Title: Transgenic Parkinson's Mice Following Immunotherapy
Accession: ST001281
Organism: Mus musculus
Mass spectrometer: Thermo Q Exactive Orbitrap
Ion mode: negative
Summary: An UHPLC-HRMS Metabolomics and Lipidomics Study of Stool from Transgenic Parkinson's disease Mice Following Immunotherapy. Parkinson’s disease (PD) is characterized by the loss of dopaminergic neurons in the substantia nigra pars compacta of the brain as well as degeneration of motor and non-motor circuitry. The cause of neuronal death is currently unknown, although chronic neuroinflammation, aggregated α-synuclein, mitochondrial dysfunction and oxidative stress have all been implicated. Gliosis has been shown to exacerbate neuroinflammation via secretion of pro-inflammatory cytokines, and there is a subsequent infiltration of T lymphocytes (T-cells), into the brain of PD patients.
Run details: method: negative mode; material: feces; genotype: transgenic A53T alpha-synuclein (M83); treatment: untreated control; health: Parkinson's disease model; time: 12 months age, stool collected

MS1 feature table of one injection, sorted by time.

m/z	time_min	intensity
698.034	7.46	1.4e4
663.131	7.46	1.3e4
723.127	7.47	6.4e4
639.127	7.47	5.6e4
653.143	7.47	4.7e4
248.996	7.47	3.8e4
607.164	7.47	3.3e4
665.160	7.47	2.9e4
385.004	7.47	2.8e4
521.019	7.47	2.2e4
649.148	7.47	2.2e4
701.120	7.47	2.1e4
699.122	7.47	2.0e4
645.056	7.47	2.0e4
617.090	7.47	1.6e4
655.080	7.47	1.5e4
596.088	7.47	1.3e4
249.000	7.48	3.8e4
623.180	7.48	3.6e4
385.012	7.48	3.0e4
384.865	7.48	2.8e4
625.177	7.48	2.6e4
569.047	7.48	2.6e4
670.163	7.48	2.4e4
629.043	7.48	2.4e4
693.036	7.48	2.1e4
642.129	7.48	1.8e4
823.013	7.48	1.4e4
714.048	7.48	1.3e4
676.152	7.48	1.3e4
269.213	7.48	1.3e4
769.107	7.48	5.4e4
731.151	7.48	3.2e4
718.139	7.48	2.3e4
797.139	7.48	1.6e4
606.169	7.48	1.5e4
491.359	7.48	1.4e4
663.161	7.48	1.4e4
638.040	7.48	1.4e4
713.138	7.48	1.3e4
825.010	7.49	1.2e4
767.110	7.50	4.8e4
674.156	7.50	3.2e4
703.024	7.50	1.5e4
779.129	7.50	1.3e4
384.895	7.50	1.7e4
520.846	7.50	1.6e4
669.063	7.50	1.5e4
248.985	7.50	1.5e4
684.178	7.51	1.2e4
500.854	7.52	1.3e4
349.886	7.53	1.3e4
384.983	7.53	1.3e4
602.482	7.53	6.1e4
1052.768	7.54	2.3e4
809.842	7.54	1.4e4
659.893	7.54	1.4e4
812.807	7.55	1.7e4
792.937	7.55	1.5e4
248.850	7.55	1.3e4
368.909	7.55	1.3e4
1466.719	7.55	3.1e4
248.931	7.55	2.4e4
736.789	7.55	1.5e4
376.069	7.56	1.8e4
1602.694	7.56	1.6e4
673.864	7.56	1.5e4
588.823	7.56	1.5e4
1473.738	7.56	1.4e4
706.491	7.57	4.0e4
1394.719	7.57	1.6e4
1132.799	7.57	1.5e4
273.827	7.57	1.4e4
1210.745	7.57	1.3e4
636.890	7.57	1.3e4
1252.726	7.57	1.3e4
248.974	7.58	6.7e4
1608.708	7.58	2.7e4
591.463	7.58	1.6e4
839.529	7.58	1.6e4
1202.792	7.58	1.3e4
542.855	7.58	1.8e4
1352.735	7.58	1.8e4
1331.748	7.58	1.6e4
221.025	7.58	1.3e4
288.900	7.58	1.2e4
520.877	7.59	3.4e4
762.573	7.59	2.3e4
776.887	7.59	2.1e4
906.842	7.59	1.7e4
1188.752	7.59	1.5e4
693.435	7.59	1.4e4
316.874	7.59	1.3e4
677.476	7.60	3.5e4
1100.781	7.60	1.7e4
1013.811	7.60	1.5e4
597.846	7.60	1.4e4
723.802	7.60	1.2e4
248.974	7.61	6.5e4
249.000	7.61	3.4e4
385.011	7.61	2.5e4
521.030	7.61	2.1e4
707.494	7.61	2.0e4
537.886	7.61	1.6e4
397.369	7.61	1.5e4
636.829	7.61	1.2e4
248.924	7.62	3.7e4
964.805	7.62	1.6e4
1116.751	7.62	1.7e4
1366.713	7.62	1.5e4
792.785	7.62	1.4e4
226.993	7.62	1.2e4
936.794	7.62	1.2e4
1066.816	7.63	2.6e4
384.852	7.63	2.3e4
543.441	7.63	1.8e4
1221.783	7.63	1.6e4
662.478	7.63	1.5e4
771.868	7.63	1.4e4
1744.684	7.63	1.4e4
1088.745	7.63	1.4e4
1126.782	7.63	1.2e4
248.992	7.64	2.3e4
988.793	7.64	1.8e4
567.901	7.64	1.7e4
1258.744	7.65	2.1e4
918.806	7.65	1.5e4
286.027	7.65	1.4e4
248.973	7.66	6.0e4
725.125	7.66	1.6e4
773.100	7.66	1.5e4
745.009	7.66	1.5e4
638.040	7.66	1.3e4
733.149	7.67	6.3e4
700.031	7.67	1.7e4
667.002	7.67	1.9e4
676.091	7.67	1.4e4
593.147	7.68	3.6e4
699.122	7.68	2.8e4
595.148	7.68	1.9e4
654.147	7.68	1.9e4
721.066	7.68	1.8e4
553.196	7.68	1.6e4
719.069	7.68	1.5e4
632.109	7.68	1.5e4
636.042	7.68	1.3e4
659.073	7.69	4.9e4
569.048	7.69	4.0e4
621.118	7.69	3.8e4
615.188	7.69	3.5e4
613.094	7.69	3.0e4
573.140	7.69	2.8e4
626.115	7.69	2.2e4
565.054	7.69	2.1e4
715.135	7.69	2.0e4
679.177	7.69	2.0e4
642.129	7.69	1.8e4
658.078	7.69	1.7e4
703.183	7.69	1.5e4
636.890	7.69	1.3e4
567.052	7.70	4.5e4
673.089	7.70	3.6e4
635.133	7.70	3.3e4
559.124	7.70	3.2e4
701.120	7.70	2.5e4
655.080	7.70	2.0e4
704.123	7.70	1.7e4
669.095	7.70	1.6e4
571.203	7.70	1.4e4
564.121	7.70	1.4e4
603.169	7.70	7.0e4
651.146	7.70	6.6e4
587.157	7.70	5.3e4
575.137	7.70	4.9e4
611.096	7.70	4.6e4
631.041	7.70	3.7e4
601.172	7.70	3.7e4
535.087	7.70	3.6e4
593.087	7.70	3.2e4
674.514	7.70	2.8e4
649.149	7.70	2.8e4
631.201	7.70	2.7e4
571.046	7.70	2.5e4
633.197	7.70	2.2e4
713.139	7.70	2.0e4
598.083	7.70	2.0e4
663.163	7.70	1.9e4
600.853	7.70	1.6e4
700.191	7.70	1.6e4
605.071	7.70	1.5e4
646.127	7.70	1.5e4
800.823	7.70	1.4e4
583.064	7.70	1.4e4
605.008	7.70	1.3e4
581.067	7.70	1.3e4
595.083	7.71	7.1e4
617.185	7.71	5.5e4
248.972	7.71	5.2e4
599.079	7.71	5.1e4
665.161	7.71	4.2e4
621.181	7.71	3.8e4
533.090	7.71	3.6e4
671.091	7.71	3.5e4
645.057	7.71	2.9e4
555.191	7.71	2.6e4
262.075	7.71	2.4e4
579.132	7.71	2.4e4
603.010	7.71	2.3e4
647.055	7.71	2.2e4
681.175	7.71	2.2e4
565.114	7.71	2.1e4
951.235	7.71	1.8e4
662.076	7.71	1.8e4
952.236	7.71	1.8e4
683.109	7.71	1.7e4
779.130	7.71	1.6e4
660.077	7.71	1.4e4
549.103	7.71	1.4e4
627.048	7.71	1.4e4
705.052	7.71	1.3e4
637.130	7.72	6.5e4
561.121	7.72	5.9e4
687.104	7.72	3.9e4
637.196	7.72	3.1e4
1019.222	7.72	3.0e4
643.060	7.72	2.8e4
531.094	7.72	2.1e4
601.012	7.72	2.1e4
795.140	7.72	1.6e4
557.189	7.72	1.5e4
363.943	7.72	1.5e4
541.176	7.72	1.4e4
537.083	7.72	1.3e4
657.075	7.73	5.0e4
667.159	7.73	3.7e4
685.108	7.73	3.4e4
629.044	7.73	3.3e4
569.208	7.73	2.6e4
693.035	7.73	2.4e4
607.102	7.73	2.2e4
628.113	7.73	2.2e4
688.172	7.73	2.1e4
707.049	7.73	1.7e4
735.081	7.73	1.5e4
612.100	7.73	1.3e4
609.098	7.73	4.7e4
697.191	7.73	2.3e4
339.233	7.73	2.3e4
639.191	7.73	1.9e4
684.177	7.73	1.9e4
828.546	7.74	3.0e4
635.197	7.74	2.4e4
751.158	7.74	2.0e4
714.551	7.74	1.9e4
691.037	7.74	1.8e4
629.204	7.74	1.5e4
737.143	7.75	3.2e4
665.003	7.75	1.4e4
231.932	7.75	1.3e4
683.174	7.75	4.9e4
689.165	7.75	2.8e4
651.209	7.75	1.4e4
699.188	7.76	4.3e4
747.164	7.76	4.0e4
745.168	7.76	1.7e4
698.034	7.76	1.7e4
669.062	7.76	1.5e4
745.009	7.76	1.3e4
653.515	7.77	5.1e4
701.185	7.77	3.8e4
700.528	7.77	3.6e4
703.024	7.77	1.5e4
768.113	7.78	1.5e4
765.014	7.78	1.3e4
918.807	7.78	1.3e4
866.793	7.78	1.3e4
819.082	7.78	1.3e4
761.181	7.78	1.4e4
384.851	7.79	2.8e4
794.536	7.79	2.5e4
826.561	7.80	2.5e4
707.495	7.80	1.7e4
248.935	7.80	1.2e4
248.916	7.80	3.9e4
520.778	7.80	2.7e4
714.047	7.80	1.4e4
249.000	7.81	4.3e4
326.187	7.81	1.5e4
715.846	7.81	1.4e4
1330.743	7.82	6.0e4
1066.816	7.82	2.8e4
1352.735	7.82	2.1e4
505.011	7.82	1.3e4
1394.719	7.82	1.2e4
542.855	7.82	1.9e4
1258.744	7.82	1.8e4
809.842	7.82	1.8e4
323.901	7.82	1.4e4
731.467	7.83	1.9e4
1342.351	7.83	1.5e4
288.900	7.83	1.3e4
892.854	7.83	1.3e4
656.943	7.84	4.2e4
520.798	7.84	3.8e4
776.886	7.84	3.0e4
384.863	7.84	2.5e4
935.430	7.84	2.4e4
673.863	7.84	2.1e4
866.437	7.84	1.9e4
656.811	7.84	1.7e4
735.845	7.84	1.5e4
591.463	7.84	1.4e4
636.889	7.84	1.4e4
795.867	7.84	1.3e4
798.451	7.84	6.7e4
491.359	7.84	4.9e4
1206.375	7.84	2.7e4
520.846	7.84	2.0e4
809.807	7.84	1.4e4
204.964	7.85	3.7e4
520.962	7.85	3.7e4
656.930	7.85	2.9e4
214.915	7.85	2.1e4
1013.811	7.85	1.5e4
1002.414	7.85	1.3e4
1472.735	7.86	6.6e4
520.877	7.86	5.2e4
934.426	7.86	4.3e4
1216.760	7.86	3.4e4
1070.400	7.86	3.0e4
1195.772	7.86	2.5e4
523.918	7.86	2.2e4
1331.748	7.86	1.9e4
659.893	7.86	1.7e4
351.844	7.86	1.7e4
674.860	7.86	1.5e4
468.897	7.86	1.4e4
1478.324	7.86	1.3e4
210.916	7.86	6.7e4
1080.783	7.86	4.9e4
730.465	7.86	4.3e4
461.870	7.86	3.4e4
228.905	7.86	2.6e4
598.853	7.86	1.6e4
275.824	7.86	1.5e4
812.807	7.86	1.4e4
247.880	7.86	1.2e4
214.909	7.87	4.4e4
656.839	7.87	2.2e4
560.350	7.87	1.5e4
638.040	7.87	1.3e4
248.981	7.88	2.6e4
316.874	7.88	1.3e4
885.549	7.88	2.4e4
552.464	7.88	1.9e4
1074.767	7.89	1.9e4
802.561	7.90	4.2e4
1337.764	7.90	3.5e4
1744.682	7.90	1.6e4
1488.708	7.90	1.2e4
299.919	7.90	1.2e4
1608.708	7.90	2.9e4
1466.719	7.90	2.6e4
248.921	7.91	4.5e4
726.544	7.91	2.3e4
1132.799	7.91	1.9e4
792.800	7.92	1.9e4
1473.738	7.92	1.7e4
1602.692	7.93	1.3e4
559.346	7.94	3.6e4
385.005	7.94	1.6e4
749.583	7.94	1.6e4
734.153	7.94	1.5e4
851.821	7.94	1.3e4
249.013	7.94	1.7e4
492.363	7.94	1.7e4
411.385	7.95	2.3e4
801.071	7.95	1.5e4
600.520	7.96	2.9e4
761.181	7.96	1.6e4
629.043	7.96	1.4e4
668.509	7.97	6.2e4
249.001	7.97	3.8e4
385.012	7.97	2.8e4
521.030	7.97	2.5e4
647.055	7.97	1.6e4
593.087	7.97	1.4e4
696.098	7.97	1.4e4
636.042	7.97	1.4e4
593.147	7.97	1.3e4
647.119	7.97	1.3e4
248.986	7.97	2.3e4
569.047	7.97	1.8e4
384.895	7.97	1.8e4
384.984	7.97	1.8e4
651.210	7.97	1.7e4
631.200	7.97	1.6e4
625.177	7.97	1.5e4
745.168	7.97	1.5e4
662.076	7.97	1.4e4
